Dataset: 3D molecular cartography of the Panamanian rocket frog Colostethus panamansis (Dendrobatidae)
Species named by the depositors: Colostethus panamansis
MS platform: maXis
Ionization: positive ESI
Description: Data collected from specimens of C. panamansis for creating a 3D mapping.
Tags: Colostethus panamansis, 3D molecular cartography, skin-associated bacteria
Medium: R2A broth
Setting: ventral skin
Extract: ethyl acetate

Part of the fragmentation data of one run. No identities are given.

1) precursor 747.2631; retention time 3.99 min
strong (>30%): 261.0622 423.1266
medium (5-30%): 98.9933 109.0395 163.0678 186.0376 225.0393 243.0465 332.1183 424.1271

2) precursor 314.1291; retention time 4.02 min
strong (>30%): 224.1231 268.1177
medium (5-30%): 110.0827 110.1195 149.0704 151.1325 173.1069 197.1081 222.1047 225.1264

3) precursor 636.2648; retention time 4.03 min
strong (>30%): 294.1134 431.2411 593.3130
medium (5-30%): 150.0513 276.0998 302.1461 432.1976 432.2456 594.2723 594.3235

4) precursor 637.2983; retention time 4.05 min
strong (>30%): 302.1506 431.2415 593.3069
medium (5-30%): 130.0987 228.0750 284.1508 294.1095 432.2518 433.2500 594.3148

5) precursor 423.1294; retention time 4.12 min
strong (>30%): 109.0386 163.0754 261.0594
medium (5-30%): 98.9916 117.0056 145.0571 166.0757 187.0875 221.1436 423.1292

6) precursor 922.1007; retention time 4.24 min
strong (>30%): 430.8991 922.0890
medium (5-30%): 261.0535 332.9136 350.9257 368.9458 416.9128 790.0660
weak (<5%): 335.1003 338.9368

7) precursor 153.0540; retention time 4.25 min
strong (>30%): 110.0447 136.0268
medium (5-30%): 108.0314 109.9726 153.0559

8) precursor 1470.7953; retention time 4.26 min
strong (>30%): 196.9795 294.9641 392.9533 490.9390 588.9224 686.9137 784.9019
medium (5-30%): 98.9954 882.8710 980.8723

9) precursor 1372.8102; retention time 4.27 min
strong (>30%): 196.9779 294.9649 392.9527 490.9402 588.9240
medium (5-30%): 153.0530 393.9517 686.9175 784.9316 980.8589

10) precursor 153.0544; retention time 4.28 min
strong (>30%): 110.0446
medium (5-30%): 111.0496 135.0450 136.0260 137.0320 153.0554
weak (<5%): 99.1024 126.0335 128.0629

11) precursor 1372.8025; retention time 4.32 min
strong (>30%): 196.9772 294.9652 392.9503 490.9367 588.9221
medium (5-30%): 98.9938 394.9533 492.9352 686.9060 784.8953

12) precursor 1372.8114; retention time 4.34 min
strong (>30%): 196.9798 294.9647 392.9510 490.9359 588.9233
medium (5-30%): 251.0467 686.9047 784.9004 882.8903
weak (<5%): 980.8594

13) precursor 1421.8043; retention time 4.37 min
strong (>30%): 196.9781 294.9632 392.9510 490.9362 588.9229
medium (5-30%): 349.0269 686.9110 784.9020 882.8817 980.8696

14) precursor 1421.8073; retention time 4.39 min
strong (>30%): 196.9798 294.9659 392.9485 490.9349 588.9245
medium (5-30%): 98.9947 686.9028 784.9087 882.8795 980.8679

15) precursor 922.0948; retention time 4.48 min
strong (>30%): 922.0964
medium (5-30%): 234.9346 350.9267 430.8979
weak (<5%): 252.9431 335.0902 338.9342 395.8358 416.8896 445.8806

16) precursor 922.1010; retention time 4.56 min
strong (>30%): 430.9023 922.1002
medium (5-30%): 240.9553 332.9352 350.9269 354.9124 432.9081 528.9127
weak (<5%): 338.9330 434.8755

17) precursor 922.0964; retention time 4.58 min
strong (>30%): 430.8992 922.1016
medium (5-30%): 136.9495 240.9561 325.1496 332.9167 350.9280 432.9193 528.9038
weak (<5%): 790.0615

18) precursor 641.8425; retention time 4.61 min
strong (>30%): 347.8823 365.8908
medium (5-30%): 267.9065 270.9103 285.9152 336.9428 348.8849 368.8993 431.2280 445.8585

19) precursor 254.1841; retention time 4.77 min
strong (>30%): 167.1324 194.1452 195.1304
medium (5-30%): 97.0864 98.0687 125.0835 166.1500 196.1357 254.1823
weak (<5%): 176.9794

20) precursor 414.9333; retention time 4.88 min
strong (>30%): 120.9778 218.9639
medium (5-30%): 149.0739 204.1152 244.1459 254.9780 256.9642 318.9246 334.9473 336.9426

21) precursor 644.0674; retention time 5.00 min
strong (>30%): 347.8778 365.8905
medium (5-30%): 120.9752 267.9082 285.9160 288.9152 332.9011 336.9346 348.8903 445.8699

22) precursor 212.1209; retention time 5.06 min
strong (>30%): 125.0815
medium (5-30%): 98.0726 98.9943 112.0788 126.0857 153.0782 156.9588 166.9642 184.9732 195.0935

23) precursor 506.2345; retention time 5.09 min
strong (>30%): 182.0956 280.1422 308.1396 326.1547
medium (5-30%): 136.0854 148.0905 165.0701 194.0976 260.1194 327.1616

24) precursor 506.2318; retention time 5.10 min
strong (>30%): 165.0687 182.0990 280.1467 308.1396 326.1518
medium (5-30%): 144.0802 148.0898 194.0957 298.1537 327.1573

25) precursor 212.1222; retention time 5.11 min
strong (>30%): 125.0811
medium (5-30%): 126.0846 139.0059 153.0789 166.0957 178.1197 184.9693 195.0945 202.9909 206.9508

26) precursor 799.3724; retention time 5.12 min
strong (>30%): 431.2437 432.2405 593.3076 755.3772
medium (5-30%): 98.9928 302.1548 328.1282 393.1054 594.3087 756.3876

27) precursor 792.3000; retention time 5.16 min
strong (>30%): 211.0394 235.0421 247.0412 265.0556 273.1291 322.0842 376.1006 451.1343 534.1802 612.2200

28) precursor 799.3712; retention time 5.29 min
strong (>30%): 431.2424 593.3114 755.3793
medium (5-30%): 249.1294 326.1517 432.2444 594.3143 607.1904 756.3749 757.3815

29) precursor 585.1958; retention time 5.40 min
strong (>30%): 98.9930 127.0491 225.0372
medium (5-30%): 109.0361 128.0538 171.0219 207.0240 226.0366 243.0528 558.0670

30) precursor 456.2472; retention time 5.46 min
strong (>30%): 210.1276 230.1590 258.1576 276.1689
medium (5-30%): 132.1123 228.9981 248.1770 277.1730 283.0444 392.2188

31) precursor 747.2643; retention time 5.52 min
strong (>30%): 225.0358 243.0475
medium (5-30%): 98.9904 127.0474 145.0684 207.0244 241.9825 306.0691 383.0179 405.1141

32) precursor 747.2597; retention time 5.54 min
strong (>30%): 127.0481 225.0369 243.0467 405.1164
medium (5-30%): 98.9940 109.0368 207.0236 261.0575 313.0642 443.2509

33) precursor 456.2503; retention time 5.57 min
strong (>30%): 230.1597 258.1566 276.1676
medium (5-30%): 132.1151 210.1329 212.1516 248.1730 277.1707 283.0416 438.2396

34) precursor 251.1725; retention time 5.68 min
strong (>30%): 110.0806 178.1528 251.1764
medium (5-30%): 111.0858 125.0346 165.1074 166.0768 179.1502 223.1770 224.1821

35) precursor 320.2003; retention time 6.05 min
strong (>30%): 233.1498 261.1454
medium (5-30%): 98.0674 146.0729 174.0695 188.1238 216.1273 260.1593 262.1499 320.2000

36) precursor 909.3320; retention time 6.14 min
strong (>30%): 225.0367 243.0479 405.1163
medium (5-30%): 127.0492 143.1235 145.0674 171.0249 406.1154 567.1747 568.9233

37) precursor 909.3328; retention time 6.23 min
strong (>30%): 127.0495 225.0358 243.0460 405.1153
medium (5-30%): 226.0354 244.0486 406.1216 407.1237 567.1888
weak (<5%): 207.0235

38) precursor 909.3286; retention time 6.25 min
strong (>30%): 225.0365 243.0502 405.1172
medium (5-30%): 98.9937 127.0514 207.0258 226.0378 406.1234 567.1816 729.2469

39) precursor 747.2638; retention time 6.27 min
strong (>30%): 127.0505 225.0366 243.0475
medium (5-30%): 98.9924 109.0395 171.0231 207.0256 405.1163 406.1210
weak (<5%): 226.0389

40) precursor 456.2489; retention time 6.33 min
strong (>30%): 230.1600 258.1566 276.1690
medium (5-30%): 132.1111 210.1317 212.1460 231.1624 248.1724 277.1721 438.2368

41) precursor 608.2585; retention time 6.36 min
strong (>30%): 152.0714 194.0838 278.1158 296.1310 314.1370 476.2038
medium (5-30%): 153.0659 176.0726 262.9130 315.1441

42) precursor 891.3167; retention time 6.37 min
strong (>30%): 225.0362 243.0454 405.1175
medium (5-30%): 98.9966 127.0454 226.0316 449.1642 791.2264 791.2681 792.2943

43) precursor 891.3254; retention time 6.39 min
strong (>30%): 225.0360 243.0478 405.1179
medium (5-30%): 127.0486 128.0536 145.0570 194.0852 304.1839 567.1917 573.7061

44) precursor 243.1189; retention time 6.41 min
strong (>30%): 197.1088
medium (5-30%): 132.0748 141.0816 142.0792 151.1177 180.0855 198.1148 198.1641 225.1054 227.0466

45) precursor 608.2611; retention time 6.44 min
strong (>30%): 152.0698 194.0848 296.1273 314.1388 476.2104
medium (5-30%): 153.0741 176.0729 278.1141 297.1252 315.1426

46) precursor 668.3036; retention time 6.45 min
strong (>30%): 308.1418 326.1522
medium (5-30%): 127.0536 182.1026 260.1122 264.0462 280.1394 327.1635 488.2206 622.0901

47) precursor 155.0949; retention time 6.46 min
strong (>30%): 127.0992 155.0944
medium (5-30%): 99.0825 110.0685 112.0817 115.0983 128.0859 153.0671
weak (<5%): 130.0161 140.0534

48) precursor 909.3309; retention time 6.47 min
strong (>30%): 225.0361 243.0473 405.1173
medium (5-30%): 98.9937 127.0493 207.0246 226.0431 244.0577 406.1192 567.1896

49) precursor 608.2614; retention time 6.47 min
strong (>30%): 152.0698 194.0847 296.1242 314.1382 476.2093
medium (5-30%): 176.0727 278.1108 297.1271 315.1332 477.2050

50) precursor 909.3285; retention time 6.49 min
strong (>30%): 225.0367 243.0492 405.1186
medium (5-30%): 98.9927 127.0497 207.0255 244.0554 406.1188 567.1890
weak (<5%): 261.0598

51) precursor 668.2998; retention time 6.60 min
strong (>30%): 308.1406 326.1549
medium (5-30%): 182.0969 260.1213 280.1451 309.1424 327.1593 488.2169 622.0865 650.3063

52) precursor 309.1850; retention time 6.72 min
strong (>30%): 155.0968
medium (5-30%): 127.0976 136.0869 156.1003 182.0960
weak (<5%): 165.0677 227.0476 263.1649

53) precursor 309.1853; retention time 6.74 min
strong (>30%): 155.0957
medium (5-30%): 127.0968 128.0829 130.1160 136.0865 165.0712 182.0931 202.1038 239.0138 247.1316

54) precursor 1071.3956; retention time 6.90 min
strong (>30%): 225.0356 243.0496 405.1198
medium (5-30%): 226.0434 261.0576 369.1149 406.1167 567.1851 568.1910 729.3209

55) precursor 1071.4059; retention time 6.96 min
strong (>30%): 225.0364 243.0491 405.1163
medium (5-30%): 127.0533 261.0546 325.1481 406.1201 423.1334 567.1913 729.2137

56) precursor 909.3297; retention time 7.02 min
strong (>30%): 225.0359 243.0488 405.1174
medium (5-30%): 98.9937 127.0513 207.0234 226.0391 406.1214 567.1840 568.1838

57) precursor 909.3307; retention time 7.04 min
strong (>30%): 225.0365 243.0477 405.1189
medium (5-30%): 127.0524 128.0502 226.0432 406.1250 567.1877
weak (<5%): 145.0618 482.0894

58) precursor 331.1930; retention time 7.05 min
strong (>30%): 120.0912 166.1001
medium (5-30%): 103.0609 121.0943
weak (<5%): 131.0621 149.0697 167.1063

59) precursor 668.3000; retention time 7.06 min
strong (>30%): 326.1541
medium (5-30%): 165.0678 182.0968 194.0995 260.1166 280.1434 308.1404 327.1588 488.2210 622.0894

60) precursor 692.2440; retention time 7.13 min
strong (>30%): 166.1004
medium (5-30%): 120.0912 167.1048 622.0787
weak (<5%): 136.0747 331.2041

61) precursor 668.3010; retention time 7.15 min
strong (>30%): 326.1534
medium (5-30%): 136.0873 182.0985 194.0998 280.1440 308.1425 327.1566 488.2235 622.0860 650.2935

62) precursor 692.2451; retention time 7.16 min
strong (>30%): 166.1016 622.0870
medium (5-30%): 120.0899 167.1059 690.2912
weak (<5%): 254.0896 290.0235 328.1794 340.1263 347.1269

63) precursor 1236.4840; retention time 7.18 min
strong (>30%): 405.1141 567.1817
medium (5-30%): 166.1021 225.0340 243.0493 331.1921 406.1179 729.2573 891.3206 1071.3859

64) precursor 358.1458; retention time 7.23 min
strong (>30%): 120.0908
medium (5-30%): 103.1048 121.0932 135.0480 149.0709 166.0997 224.8248
weak (<5%): 167.0433 167.1019 178.0316

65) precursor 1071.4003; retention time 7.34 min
strong (>30%): 225.0372 243.0479 405.1177
medium (5-30%): 127.0502 244.0536 406.1194 567.1858 568.1887 729.2505
weak (<5%): 891.3109

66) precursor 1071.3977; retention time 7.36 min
strong (>30%): 225.0365 243.0472 405.1165
medium (5-30%): 127.0500 406.1187 567.1823 729.2546
weak (<5%): 226.0391 261.0580 407.1227

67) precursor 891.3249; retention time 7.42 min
strong (>30%): 127.0502 225.0376 243.0480 405.1159
medium (5-30%): 150.0762 226.0445 261.0581 402.9971 406.1149 567.1975

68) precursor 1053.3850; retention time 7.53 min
strong (>30%): 225.0379 243.0482 405.1166
medium (5-30%): 127.0490 128.0558 147.0946 244.0511 406.1245 567.1821 729.2550

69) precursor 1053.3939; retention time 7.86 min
strong (>30%): 225.0369 243.0505 405.1164
medium (5-30%): 127.0488 207.0255 261.0604 406.1227 567.1837 567.2206 729.2813

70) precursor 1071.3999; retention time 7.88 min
strong (>30%): 225.0349 243.0477 405.1180
medium (5-30%): 127.0495 226.0424 406.1173 407.1185 567.1857 568.1893 729.2485

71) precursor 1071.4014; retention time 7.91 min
strong (>30%): 225.0356 243.0479 405.1176
medium (5-30%): 127.0519 244.0493 406.1205 567.1887 568.1950 729.2560
weak (<5%): 207.0245

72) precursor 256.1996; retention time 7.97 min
strong (>30%): 169.1491 197.1455
medium (5-30%): 98.0690 98.1013 124.1212 127.0970 152.1177 198.1523 211.1774 239.1653

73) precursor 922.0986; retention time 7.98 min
strong (>30%): 922.1047
medium (5-30%): 174.9081 211.1683 318.2026 404.1833 462.1623 480.5835 578.1662 709.8722 757.3456

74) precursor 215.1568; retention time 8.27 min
strong (>30%): 125.0827 158.1012 173.1217
medium (5-30%): 107.0676 133.0896 146.1112 157.0927 174.1467 183.0972 198.1193

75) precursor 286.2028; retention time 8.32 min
strong (>30%): 162.1090 183.1661 223.1279
medium (5-30%): 116.0779 129.1135 134.1065 161.1221 178.0986 189.1421 226.1729

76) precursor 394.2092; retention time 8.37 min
strong (>30%): 112.0961 258.1799 394.2089
medium (5-30%): 115.0953 116.0812 137.0353 154.0634 241.1490 251.1262 293.1486

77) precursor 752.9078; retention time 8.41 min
strong (>30%): 131.0929 200.1223 218.1319 314.1762 332.1854 743.8909 744.4092 752.9072
medium (5-30%): 490.2682 751.3951

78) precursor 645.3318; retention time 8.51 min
strong (>30%): 645.3313
medium (5-30%): 643.3365
weak (<5%): 169.1482 197.1435 217.1379 244.1447 270.1294 341.2143 394.1983 415.2604

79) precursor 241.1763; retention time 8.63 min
strong (>30%): 197.1446
medium (5-30%): 95.0674 141.0806 151.1367 152.1294 181.0932 195.1176 197.1807 223.1067 225.1425

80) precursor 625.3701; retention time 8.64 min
strong (>30%): 622.0858 623.0880 625.3711
medium (5-30%): 419.1518 478.0316 540.0545 607.3583
weak (<5%): 394.0083 476.0367 541.0575

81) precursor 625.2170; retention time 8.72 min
strong (>30%): 287.0999 419.1545 622.0875 625.2183
medium (5-30%): 420.1582 437.1661 478.0356 540.0554 623.0910
weak (<5%): 421.1602

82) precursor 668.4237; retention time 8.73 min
strong (>30%): 212.1222 229.1750 440.2936
medium (5-30%): 184.1232 201.1409 230.1786 309.1755 326.2013 343.2318 441.2933

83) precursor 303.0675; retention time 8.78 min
strong (>30%): 242.0597 244.0748 258.0932 287.0569 303.0704
medium (5-30%): 215.0695 243.0709 259.0980 266.0590 274.0501

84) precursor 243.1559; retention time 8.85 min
strong (>30%): 197.1458
medium (5-30%): 95.0670 129.0779 141.0789 141.1132 151.1345 152.1201 182.1127 225.1427 243.1552

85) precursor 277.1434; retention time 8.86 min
strong (>30%): 120.0916 231.1330 244.0786
medium (5-30%): 185.0926 185.1215 186.1074 217.0613 229.0430 245.0750 246.0764

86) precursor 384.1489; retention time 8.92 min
strong (>30%): 252.0952
medium (5-30%): 136.0731 162.0895 188.0741 192.0685 206.0859 234.0866 253.0990
weak (<5%): 148.0743

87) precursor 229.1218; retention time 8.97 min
strong (>30%): 181.1132
medium (5-30%): 125.0821 153.1158 182.1164

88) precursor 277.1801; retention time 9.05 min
strong (>30%): 244.0760
medium (5-30%): 107.0582 119.0577 136.0855 210.0845 216.0573 217.0622 243.0672 245.0765 258.0925

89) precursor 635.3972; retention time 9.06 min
strong (>30%): 217.1383 314.1998
medium (5-30%): 181.1135 211.1634 294.2139 296.1880 315.2042 391.2748 419.2659 617.3937

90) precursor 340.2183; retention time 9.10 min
strong (>30%): 181.1133 209.1095
medium (5-30%): 132.1134 182.1159 222.1316 229.1738 276.2030
weak (<5%): 119.0555 147.0784 279.1529

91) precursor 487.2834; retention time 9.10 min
strong (>30%): 245.1375
medium (5-30%): 136.0778 148.0717 197.1055 200.1248 209.0733 227.1221 231.1129 246.1402 264.1502

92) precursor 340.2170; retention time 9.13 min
strong (>30%): 181.1128 209.1119 229.1769
medium (5-30%): 132.1144 182.1175 209.0778 210.1088
weak (<5%): 175.1038 213.1198 251.1670

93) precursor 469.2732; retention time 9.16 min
strong (>30%): 181.1128 197.1453 209.1093 243.1580
medium (5-30%): 102.0633 132.1141 162.0381 182.1186 244.1532 338.1676

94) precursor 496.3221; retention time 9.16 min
strong (>30%): 183.1654 266.1373 351.2329
medium (5-30%): 152.0690 183.0955 211.1630 238.1402 267.1400 352.2352 379.2262

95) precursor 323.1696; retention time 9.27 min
strong (>30%): 132.0939 220.1307
medium (5-30%): 130.0760 133.0929 169.0893 178.1014 221.1376 259.1472 277.1655 305.1480

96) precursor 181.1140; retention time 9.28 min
strong (>30%): 122.0936 135.1031 137.1206
medium (5-30%): 107.0681 120.0899 121.0909 123.0969 136.1085 138.1259
weak (<5%): 96.0879

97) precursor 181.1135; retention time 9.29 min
strong (>30%): 122.0945 135.1029 137.1206
medium (5-30%): 107.0688 108.0911 120.0891 121.0883 136.1095 139.1285 181.1143

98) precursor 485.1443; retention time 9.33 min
strong (>30%): 177.0513 178.0327 180.0496 231.0632 245.1486
medium (5-30%): 130.0605 185.0512 235.0443 356.0941 410.1026

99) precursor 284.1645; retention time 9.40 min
strong (>30%): 130.0756
medium (5-30%): 131.0801 132.0900 140.0823 154.0852 155.0936 159.1090 170.0763 185.0900 282.1119

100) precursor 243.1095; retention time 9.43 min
strong (>30%): 172.1020 198.0845 216.0973 243.1085
medium (5-30%): 145.0895 170.0869 173.1043 199.0892 200.1000 217.1003
